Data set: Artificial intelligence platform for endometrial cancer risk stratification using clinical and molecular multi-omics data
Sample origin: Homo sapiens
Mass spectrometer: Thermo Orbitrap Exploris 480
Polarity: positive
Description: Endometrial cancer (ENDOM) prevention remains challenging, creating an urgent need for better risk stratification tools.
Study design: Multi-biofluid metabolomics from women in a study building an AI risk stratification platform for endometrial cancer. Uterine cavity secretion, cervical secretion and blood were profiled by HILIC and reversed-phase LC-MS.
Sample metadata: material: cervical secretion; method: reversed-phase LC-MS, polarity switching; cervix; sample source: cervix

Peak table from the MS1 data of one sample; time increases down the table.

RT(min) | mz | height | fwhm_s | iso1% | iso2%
7.55 | 261.222 | 4.5e6 | 7 | 23 | -
7.55 | 356.352 | 2.8e6 | 5 | 33 | -
7.55 | 312.253 | 2.6e6 | 9 | - | -
7.55 | 307.227 | 1.9e6 | 4 | - | -
7.55 | 243.211 | 1.5e6 | 7 | - | -
7.55 | 196.170 | 8.3e5 | 4 | - | -
7.56 | 170.118 | 8.8e5 | 5 | - | -
7.56 | 332.220 | 6.1e5 | 3 | - | -
7.57 | 572.437 | 1.1e6 | 7 | - | -
7.58 | 332.316 | 3.5e6 | 5 | 14 | -
7.58 | 242.284 | 2.0e6 | 5 | - | -
7.58 | 223.064 | 1.3e6 | 3 | - | -
7.59 | 323.159 | 2.9e6 | 4 | - | -
7.59 | 397.201 | 1.6e6 | 3 | - | -
7.59 | 549.387 | 7.5e5 | 6 | - | -
7.60 | 455.254 | 1.4e6 | 4 | - | -
7.60 | 413.196 | 1.3e6 | 4 | - | -
7.61 | 665.308 | 1.7e6 | 3 | - | -
7.61 | 496.340 | 1.7e6 | 3 | - | -
7.61 | 660.353 | 1.6e6 | 3 | - | -
7.61 | 524.371 | 1.5e6 | 5 | - | -
7.61 | 466.259 | 1.1e6 | 3 | - | -
7.61 | 528.409 | 1.1e6 | 5 | - | -
7.61 | 131.118 | 8.2e5 | 37 | - | -
7.61 | 296.295 | 6.0e5 | 3 | - | -
7.61 | 758.567 | 5.9e5 | 10 | - | -
7.62 | 107.967 | 2.0e6 | 62 | - | -
7.62 | 312.326 | 5.1e5 | 4 | - | -
7.64 | 449.374 | 9.8e5 | 16 | - | -
7.65 | 507.377 | 1.9e6 | 6 | 33 | -
7.65 | 489.366 | 1.4e6 | 10 | - | -
7.65 | 467.384 | 9.4e5 | 6 | - | -
7.65 | 485.393 | 7.3e5 | 4 | - | -
7.65 | 159.149 | 5.6e5 | 9 | - | -
7.66 | 372.311 | 4.6e6 | 3 | 26 | -
7.66 | 235.169 | 2.5e6 | 3 | - | -
7.66 | 249.185 | 1.7e6 | 3 | - | -
7.66 | 292.225 | 1.4e6 | 4 | - | -
7.66 | 277.922 | 6.1e5 | 3 | - | -
7.67 | 396.419 | 8.2e5 | 5 | - | -
7.67 | 748.540 | 7.1e5 | 4 | - | -
7.68 | 704.515 | 7.6e5 | 3 | - | -
7.68 | 362.900 | 6.1e5 | 5 | - | -
7.69 | 119.086 | 2.4e6 | 4 | - | -
7.69 | 450.204 | 1.2e6 | 3 | - | -
7.69 | 457.156 | 9.9e5 | 3 | - | -
7.69 | 103.087 | 7.7e5 | 23 | - | -
7.69 | 440.358 | 7.5e5 | 7 | - | -
7.69 | 259.206 | 5.3e5 | 6 | - | -
7.70 | 455.159 | 3.7e6 | 3 | - | -
7.70 | 254.248 | 3.1e6 | 4 | - | -
7.70 | 352.296 | 2.3e6 | 4 | - | -
7.70 | 249.222 | 8.1e5 | 3 | - | -
7.70 | 398.436 | 5.9e5 | 3 | - | -
7.70 | 214.253 | 5.7e5 | 7 | - | -
7.71 | 95.086 | 3.1e6 | 4 | - | -
7.71 | 288.254 | 2.3e6 | 3 | - | -
7.71 | 109.101 | 1.7e6 | 4 | - | -
7.71 | 175.148 | 1.6e6 | 3 | - | -
7.71 | 142.123 | 1.5e6 | 4 | - | -
7.71 | 161.133 | 1.2e6 | 3 | - | -
7.71 | 660.489 | 9.4e5 | 4 | - | -
7.71 | 105.070 | 9.2e5 | 3 | - | -
7.71 | 101.107 | 7.3e5 | 29 | - | -
7.72 | 356.327 | 2.9e6 | 4 | - | -
7.72 | 198.185 | 2.2e6 | 3 | - | -
7.72 | 336.230 | 2.1e6 | 3 | - | -
7.72 | 405.234 | 1.7e6 | 4 | - | -
7.72 | 184.170 | 1.5e6 | 4 | - | -
7.72 | 360.362 | 1.4e6 | 5 | - | -
7.72 | 170.154 | 1.3e6 | 4 | - | -
7.72 | 193.159 | 9.3e5 | 3 | - | -
7.72 | 189.164 | 9.3e5 | 3 | - | -
7.72 | 100.076 | 6.8e5 | 21 | - | -
7.75 | 616.463 | 1.6e6 | 3 | - | -
7.75 | 98.097 | 6.3e5 | 14 | - | -
7.76 | 302.020 | 6.4e5 | 3 | - | -
7.77 | 482.381 | 2.0e6 | 4 | 36 | -
7.78 | 620.436 | 8.0e5 | 3 | - | -
7.78 | 292.226 | 7.9e5 | 3 | - | -
7.79 | 572.437 | 1.9e6 | 3 | - | -
7.80 | 297.243 | 8.0e5 | 3 | - | -
7.81 | 169.122 | 5.4e6 | 3 | - | -
7.81 | 528.410 | 2.4e6 | 5 | - | -
7.81 | 398.326 | 1.5e6 | 6 | - | -
7.81 | 459.356 | 1.3e6 | 4 | - | -
7.81 | 437.374 | 1.3e6 | 4 | - | -
7.81 | 471.155 | 8.3e5 | 3 | - | -
7.81 | 304.319 | 7.6e5 | 16 | - | -
7.82 | 254.248 | 2.0e6 | 5 | - | -
7.82 | 576.410 | 7.6e5 | 3 | - | -
7.83 | 416.337 | 1.5e6 | 3 | - | -
7.83 | 398.436 | 1.2e6 | 5 | - | -
7.85 | 433.379 | 1.4e6 | 4 | - | -
7.86 | 332.316 | 3.3e6 | 5 | 27 | -
7.86 | 484.384 | 2.9e6 | 4 | - | -
7.86 | 397.201 | 2.4e6 | 5 | 37 | -
7.86 | 135.081 | 6.8e5 | 5 | - | -
7.87 | 480.335 | 1.2e6 | 3 | - | -
7.87 | 130.123 | 1.1e6 | 78 | - | -
7.87 | 502.348 | 1.0e6 | 4 | - | -
7.87 | 103.095 | 9.7e5 | 26 | - | -
7.88 | 205.086 | 5.2e6 | 4 | - | -
7.88 | 278.248 | 4.0e6 | 11 | 21 | 24
7.88 | 141.127 | 2.0e6 | 3 | - | -
7.88 | 167.034 | 1.7e6 | 4 | - | -
7.88 | 209.081 | 1.5e6 | 3 | - | -
7.88 | 260.238 | 1.2e6 | 6 | - | -
7.88 | 268.264 | 1.1e6 | 3 | - | -
7.88 | 139.112 | 9.7e5 | 3 | - | -
7.89 | 198.185 | 3.9e6 | 5 | - | -
7.89 | 184.170 | 3.1e6 | 4 | - | -
7.89 | 109.101 | 3.1e6 | 4 | - | -
7.89 | 440.358 | 2.8e6 | 3 | - | -
7.89 | 121.101 | 2.5e6 | 4 | - | -
7.89 | 163.148 | 1.7e6 | 5 | - | -
7.89 | 93.070 | 1.6e6 | 4 | - | -
7.89 | 179.180 | 1.6e6 | 3 | - | -
7.89 | 405.234 | 1.5e6 | 9 | - | -
7.89 | 262.253 | 1.4e6 | 5 | - | -
7.89 | 212.201 | 1.4e6 | 5 | - | -
7.89 | 147.117 | 1.4e6 | 7 | - | -
7.89 | 181.159 | 1.4e6 | 4 | - | -
7.89 | 100.076 | 1.3e6 | 9 | - | -
7.89 | 193.159 | 1.2e6 | 3 | - | -
7.89 | 403.218 | 1.2e6 | 9 | - | -
7.89 | 302.269 | 1.2e6 | 6 | - | -
7.89 | 806.570 | 1.1e6 | 7 | - | -
7.89 | 97.065 | 1.0e6 | 3 | - | -
7.89 | 165.127 | 8.3e5 | 3 | - | -
7.90 | 95.086 | 5.2e6 | 4 | - | -
7.90 | 81.070 | 5.1e6 | 5 | - | -
7.90 | 334.214 | 3.9e6 | 5 | - | -
7.90 | 339.289 | 3.7e6 | 3 | - | -
7.90 | 243.211 | 3.3e6 | 4 | - | -
7.90 | 91.054 | 3.1e6 | 5 | - | -
7.90 | 336.230 | 2.8e6 | 3 | - | -
7.90 | 156.138 | 2.2e6 | 5 | - | -
7.90 | 161.133 | 2.2e6 | 4 | - | -
7.90 | 613.492 | 2.2e6 | 3 | - | -
7.90 | 175.148 | 2.2e6 | 3 | - | -
7.90 | 170.154 | 2.2e6 | 4 | - | -
7.90 | 559.520 | 2.0e6 | 3 | - | -
7.90 | 165.164 | 1.9e6 | 3 | - | -
7.90 | 196.170 | 1.9e6 | 3 | - | -
7.90 | 135.117 | 1.9e6 | 5 | - | -
7.90 | 119.086 | 1.8e6 | 5 | - | -
7.90 | 297.243 | 1.7e6 | 3 | - | -
7.90 | 189.164 | 1.6e6 | 3 | - | -
7.90 | 107.086 | 1.6e6 | 5 | - | -
7.90 | 133.101 | 1.4e6 | 3 | - | -
7.90 | 114.091 | 1.4e6 | 5 | - | -
7.90 | 238.217 | 1.3e6 | 3 | - | -
7.90 | 224.201 | 1.3e6 | 3 | - | -
7.90 | 210.185 | 1.3e6 | 5 | - | -
7.90 | 128.107 | 1.3e6 | 3 | - | -
7.90 | 383.363 | 1.0e6 | 3 | - | -
7.90 | 177.164 | 9.6e5 | 3 | - | -
7.90 | 898.609 | 9.6e5 | 4 | - | -
7.90 | 397.379 | 9.2e5 | 3 | - | -
7.90 | 236.242 | 7.6e5 | 38 | - | -
7.91 | 123.117 | 1.8e6 | 6 | - | -
7.91 | 142.123 | 1.7e6 | 5 | - | -
7.91 | 518.323 | 1.1e6 | 7 | - | -
7.92 | 170.118 | 8.6e5 | 3 | - | -
7.93 | 312.363 | 4.1e6 | 7 | - | -
7.93 | 431.316 | 3.3e6 | 3 | - | -
7.93 | 854.584 | 2.7e6 | 4 | 40 | -
7.93 | 358.368 | 2.7e6 | 3 | - | -
7.93 | 396.332 | 1.2e6 | 3 | - | -
7.93 | 250.257 | 8.8e5 | 86 | - | -
7.93 | 508.361 | 7.5e5 | 5 | - | -
7.95 | 254.248 | 1.8e6 | 3 | - | -
7.95 | 138.089 | 8.8e5 | 31 | - | -
7.96 | 810.556 | 3.7e6 | 5 | 47 | -
7.96 | 468.308 | 3.3e6 | 3 | - | -
7.96 | 490.290 | 9.9e5 | 3 | - | -
7.97 | 398.436 | 9.9e5 | 4 | - | -
7.98 | 574.316 | 2.2e6 | 4 | 51 | -
7.98 | 579.272 | 1.8e6 | 3 | - | -
7.98 | 386.326 | 1.5e6 | 4 | - | -
7.98 | 718.531 | 9.5e5 | 5 | - | -
7.98 | 335.279 | 9.1e5 | 3 | - | -
7.98 | 299.164 | 8.1e5 | 3 | - | -
7.99 | 766.531 | 4.9e6 | 5 | 47 | 11
7.99 | 468.368 | 1.3e6 | 5 | - | -
8.00 | 243.211 | 2.9e6 | 3 | - | -
8.00 | 95.086 | 2.2e6 | 4 | - | -
8.00 | 674.505 | 1.8e6 | 3 | - | -
8.00 | 771.486 | 1.6e6 | 2 | - | -
8.00 | 149.132 | 9.0e5 | 3 | - | -
8.00 | 688.521 | 6.9e5 | 5 | - | -
8.01 | 169.122 | 1.6e6 | 3 | - | -
8.01 | 727.459 | 1.3e6 | 8 | - | -
8.01 | 644.495 | 1.0e6 | 11 | - | -
8.01 | 442.353 | 7.5e5 | 3 | - | -
8.02 | 245.734 | 2.3e6 | 3 | - | -
8.02 | 551.395 | 8.2e5 | 4 | - | -
8.03 | 642.342 | 3.8e6 | 3 | 41 | -
8.03 | 490.459 | 2.4e6 | 4 | - | -
8.03 | 647.298 | 1.4e6 | 3 | - | -
8.03 | 277.216 | 7.4e5 | 17 | - | -
8.05 | 630.479 | 2.7e6 | 4 | 30 | -
8.05 | 683.433 | 1.6e6 | 5 | - | -
8.05 | 529.382 | 1.3e6 | 5 | - | -
8.06 | 600.468 | 1.3e6 | 7 | - | -
8.06 | 367.991 | 5.3e5 | 5 | - | -
8.07 | 516.306 | 1.9e6 | 5 | - | -
8.07 | 107.967 | 1.6e6 | 12 | - | -
8.07 | 489.366 | 1.2e6 | 6 | - | -
8.07 | 311.258 | 9.8e5 | 3 | - | -
8.08 | 586.452 | 3.2e6 | 4 | 29 | -
8.08 | 269.209 | 1.5e6 | 3 | - | -
8.08 | 507.369 | 1.3e6 | 3 | - | -
8.08 | 389.973 | 5.6e5 | 5 | - | -
8.09 | 568.340 | 5.1e6 | 4 | 41 | -
8.09 | 590.322 | 1.6e6 | 3 | - | -
8.09 | 288.199 | 1.5e6 | 3 | - | -
8.09 | 385.274 | 1.3e6 | 3 | - | -
8.09 | 276.232 | 8.7e5 | 7 | - | -
8.09 | 270.316 | 8.7e5 | 4 | - | -
8.10 | 485.356 | 1.6e6 | 3 | 57 | -
8.10 | 639.407 | 1.4e6 | 5 | - | -
8.10 | 299.258 | 6.6e5 | 3 | - | -
8.11 | 542.426 | 4.1e6 | 4 | 31 | -
8.11 | 556.442 | 1.7e6 | 8 | 35 | -
8.11 | 411.094 | 1.4e6 | 3 | - | -
8.11 | 132.145 | 5.9e5 | 6 | - | -
8.12 | 223.064 | 1.4e6 | 3 | - | -
8.12 | 573.400 | 7.0e5 | 3 | - | -
8.13 | 542.322 | 4.7e6 | 4 | - | -
8.13 | 186.185 | 3.0e6 | 4 | - | -
8.13 | 322.272 | 2.5e6 | 4 | - | -
8.13 | 512.335 | 1.8e6 | 3 | - | -
8.13 | 463.343 | 1.7e6 | 3 | - | -
8.13 | 595.381 | 1.4e6 | 5 | - | -
8.14 | 475.351 | 2.3e6 | 6 | 27 | -
8.16 | 498.400 | 4.8e6 | 4 | 27 | -
8.16 | 452.277 | 2.7e6 | 3 | - | -
8.16 | 512.415 | 2.4e6 | 7 | 22 | -
8.16 | 572.335 | 2.1e6 | 3 | - | -
8.16 | 746.563 | 1.9e6 | 7 | - | -
8.16 | 864.626 | 1.9e6 | 3 | - | -
8.16 | 511.422 | 1.7e6 | 5 | - | -
8.16 | 441.330 | 1.6e6 | 3 | - | -
8.16 | 529.373 | 9.2e5 | 3 | - | -
8.16 | 474.259 | 7.8e5 | 3 | - | -
8.16 | 570.256 | 6.9e5 | 7 | - | -
8.17 | 566.322 | 4.8e6 | 4 | 33 | -
8.17 | 258.243 | 2.4e6 | 3 | - | -
8.17 | 303.232 | 2.2e6 | 3 | - | -
8.17 | 548.275 | 2.1e6 | 4 | - | -
8.17 | 551.356 | 2.0e6 | 4 | - | -
8.17 | 576.270 | 1.0e6 | 3 | - | -
8.17 | 790.588 | 8.4e5 | 7 | - | -
8.17 | 118.128 | 5.7e5 | 3 | - | -
8.18 | 361.274 | 4.3e6 | 3 | - | -
8.18 | 820.599 | 3.8e6 | 3 | 47 | -
8.18 | 554.288 | 3.4e6 | 3 | - | -
8.18 | 546.257 | 1.7e6 | 8 | - | -
8.18 | 413.269 | 1.5e6 | 3 | - | -
8.18 | 473.345 | 9.0e5 | 5 | - | -
8.18 | 388.394 | 7.9e5 | 5 | - | -
8.19 | 253.253 | 4.8e6 | 4 | 17 | -
8.19 | 299.259 | 4.8e6 | 4 | 19 | -
8.19 | 172.133 | 2.5e6 | 6 | - | -
8.19 | 468.389 | 2.3e6 | 8 | - | -
8.19 | 459.329 | 1.4e6 | 3 | - | -
8.19 | 103.087 | 8.7e5 | 22 | - | -
8.19 | 123.117 | 7.4e5 | 5 | - | -
8.19 | 277.285 | 6.7e5 | 15 | - | -
8.19 | 274.274 | 6.3e5 | 9 | - | -
8.20 | 683.209 | 3.9e6 | 4 | 45 | -
8.20 | 454.374 | 3.0e6 | 4 | - | -
8.20 | 661.228 | 2.7e6 | 4 | 41 | -
8.20 | 419.316 | 1.1e6 | 3 | - | -
8.20 | 173.117 | 7.9e5 | 5 | - | -
8.21 | 507.329 | 2.7e6 | 4 | - | -
8.21 | 548.335 | 2.3e6 | 3 | - | -
8.21 | 702.535 | 2.1e6 | 8 | - | -
8.21 | 346.331 | 1.9e6 | 5 | - | -
8.21 | 547.267 | 1.0e6 | 5 | - | -
8.21 | 407.337 | 9.2e5 | 8 | - | -
8.21 | 747.566 | 7.9e5 | 4 | - | -
8.22 | 500.275 | 4.1e6 | 3 | - | -
8.22 | 483.248 | 2.4e6 | 3 | - | -
8.22 | 380.256 | 1.8e6 | 4 | - | -
8.22 | 264.269 | 1.7e6 | 4 | - | -
8.22 | 627.299 | 1.6e6 | 4 | - | -
8.23 | 109.101 | 3.0e6 | 6 | - | -
8.23 | 336.230 | 2.4e6 | 6 | - | -
8.23 | 300.281 | 1.6e6 | 5 | - | -
8.23 | 410.348 | 1.6e6 | 4 | - | -
8.23 | 198.185 | 1.5e6 | 5 | - | -
8.23 | 424.363 | 1.3e6 | 11 | - | -
8.23 | 139.112 | 1.2e6 | 5 | - | -
8.23 | 415.303 | 1.2e6 | 3 | - | -
8.23 | 429.319 | 1.1e6 | 9 | - | -
8.23 | 161.133 | 9.9e5 | 5 | - | -
8.23 | 121.101 | 9.7e5 | 5 | - | -
8.23 | 114.091 | 8.6e5 | 5 | - | -
8.23 | 189.164 | 6.9e5 | 5 | - | -
8.24 | 524.275 | 5.1e6 | 4 | 27 | -
8.24 | 458.348 | 4.0e6 | 3 | 28 | -
8.24 | 81.070 | 2.9e6 | 7 | - | -
8.24 | 482.324 | 2.5e6 | 4 | - | -
8.24 | 463.303 | 2.3e6 | 5 | - | -
8.24 | 95.086 | 2.2e6 | 6 | - | -
8.24 | 323.292 | 1.7e6 | 3 | - | -
8.24 | 737.501 | 1.5e6 | 3 | - | -
8.24 | 155.107 | 1.5e6 | 5 | - | -
8.24 | 170.154 | 1.4e6 | 5 | - | -
8.24 | 393.321 | 1.3e6 | 3 | - | -
8.24 | 441.321 | 1.2e6 | 3 | - | -
8.24 | 570.355 | 1.2e6 | 3 | - | -
8.24 | 142.123 | 1.1e6 | 9 | - | -
8.24 | 184.170 | 1.1e6 | 5 | - | -
8.24 | 703.540 | 9.4e5 | 7 | - | -
8.24 | 508.336 | 8.9e5 | 5 | - | -
8.24 | 663.465 | 7.9e5 | 6 | - | -
8.24 | 302.215 | 7.8e5 | 5 | - | -
8.24 | 159.149 | 6.1e5 | 14 | - | -
8.25 | 389.268 | 4.6e6 | 3 | 21 | -
8.25 | 552.270 | 4.2e6 | 3 | - | -
8.25 | 658.510 | 3.6e6 | 8 | 39 | -
8.25 | 574.251 | 1.3e6 | 3 | - | -
8.28 | 693.476 | 2.7e6 | 3 | - | -
8.28 | 419.277 | 1.6e6 | 3 | - | -
8.28 | 132.145 | 7.5e5 | 5 | - | -
8.28 | 363.311 | 7.4e5 | 9 | - | -
8.28 | 341.267 | 5.3e5 | 4 | - | -
8.29 | 489.366 | 5.3e6 | 6 | 31 | -
8.29 | 308.295 | 2.7e6 | 3 | - | -
8.29 | 170.118 | 1.5e6 | 7 | - | -
8.29 | 349.295 | 1.4e6 | 3 | - | -
8.29 | 414.321 | 1.1e6 | 3 | - | -
8.30 | 525.437 | 5.4e6 | 5 | - | -
8.30 | 614.484 | 4.3e6 | 9 | 39 | -
8.30 | 324.290 | 1.8e6 | 4 | - | -
8.30 | 619.439 | 1.1e6 | 6 | - | -
8.31 | 365.269 | 5.2e6 | 3 | 28 | -
8.31 | 570.458 | 5.1e6 | 9 | 37 | -
8.31 | 557.445 | 3.4e6 | 4 | - | -
8.31 | 528.270 | 3.2e6 | 3 | - | -
8.31 | 522.257 | 2.2e6 | 4 | - | -
8.31 | 649.449 | 2.1e6 | 4 | - | -
8.31 | 528.308 | 2.0e6 | 3 | - | -
8.31 | 346.272 | 9.6e5 | 5 | - | -
8.31 | 460.282 | 7.7e5 | 3 | - | -
8.31 | 457.232 | 7.4e5 | 3 | - | -
8.31 | 228.269 | 5.4e5 | 9 | - | -
8.32 | 556.304 | 1.3e6 | 3 | - | -
8.32 | 575.413 | 1.3e6 | 9 | - | -
8.32 | 149.023 | 8.7e5 | 3 | - | -
8.33 | 213.241 | 6.6e5 | 7 | - | -
8.33 | 98.097 | 6.0e5 | 13 | - | -
8.34 | 605.423 | 3.3e6 | 3 | - | -
8.34 | 508.340 | 1.8e6 | 4 | - | -
8.34 | 118.117 | 5.3e5 | 5 | - | -
8.35 | 830.566 | 2.3e6 | 14 | - | -
8.35 | 118.128 | 7.4e5 | 13 | - | -
8.37 | 804.551 | 3.0e6 | 31 | - | -
8.37 | 834.607 | 1.5e6 | 5 | - | -
8.37 | 351.323 | 1.2e6 | 5 | - | -
8.37 | 889.529 | 8.1e5 | 13 | - | -
8.37 | 509.405 | 6.9e5 | 4 | - | -
8.38 | 568.338 | 1.4e6 | 3 | - | -
8.38 | 107.967 | 1.1e6 | 13 | - | -
8.39 | 561.397 | 3.0e6 | 4 | 34 | -
8.39 | 228.232 | 1.4e6 | 3 | - | -
8.39 | 539.415 | 1.2e6 | 3 | - | -
8.39 | 283.175 | 1.1e6 | 3 | - | -
8.39 | 363.289 | 1.1e6 | 6 | - | -
8.39 | 272.259 | 9.3e5 | 7 | - | -
8.40 | 487.360 | 2.3e6 | 8 | 32 | -
8.40 | 527.435 | 1.8e6 | 8 | - | -
8.40 | 531.387 | 1.3e6 | 8 | - | -
8.40 | 387.208 | 1.1e6 | 3 | - | -
8.41 | 482.405 | 5.2e6 | 9 | 33 | -
8.41 | 746.563 | 1.4e6 | 3 | - | -
8.41 | 444.368 | 1.2e6 | 3 | - | -
8.41 | 603.299 | 1.2e6 | 3 | - | -
8.41 | 459.248 | 7.1e5 | 3 | - | -
8.41 | 132.144 | 7.0e5 | 5 | - | -
8.42 | 805.555 | 2.4e6 | 13 | - | -
8.42 | 278.248 | 1.9e6 | 3 | - | -
8.42 | 465.378 | 1.3e6 | 7 | - | -
8.42 | 451.376 | 1.2e6 | 3 | - | -
8.43 | 517.371 | 3.2e6 | 4 | - | -
8.43 | 495.389 | 1.6e6 | 3 | - | -
8.43 | 276.232 | 1.1e6 | 3 | - | -
8.43 | 422.356 | 5.4e5 | 5 | - | -
8.44 | 424.363 | 3.5e6 | 4 | - | -
8.44 | 429.319 | 2.7e6 | 4 | - | -
8.44 | 239.149 | 1.1e6 | 3 | - | -
8.44 | 701.559 | 7.6e5 | 16 | - | -
8.44 | 261.222 | 6.6e5 | 5 | - | -
8.44 | 149.023 | 6.1e5 | 4 | - | -
8.45 | 504.308 | 3.9e6 | 3 | 30 | -
8.45 | 443.334 | 2.9e6 | 9 | - | -
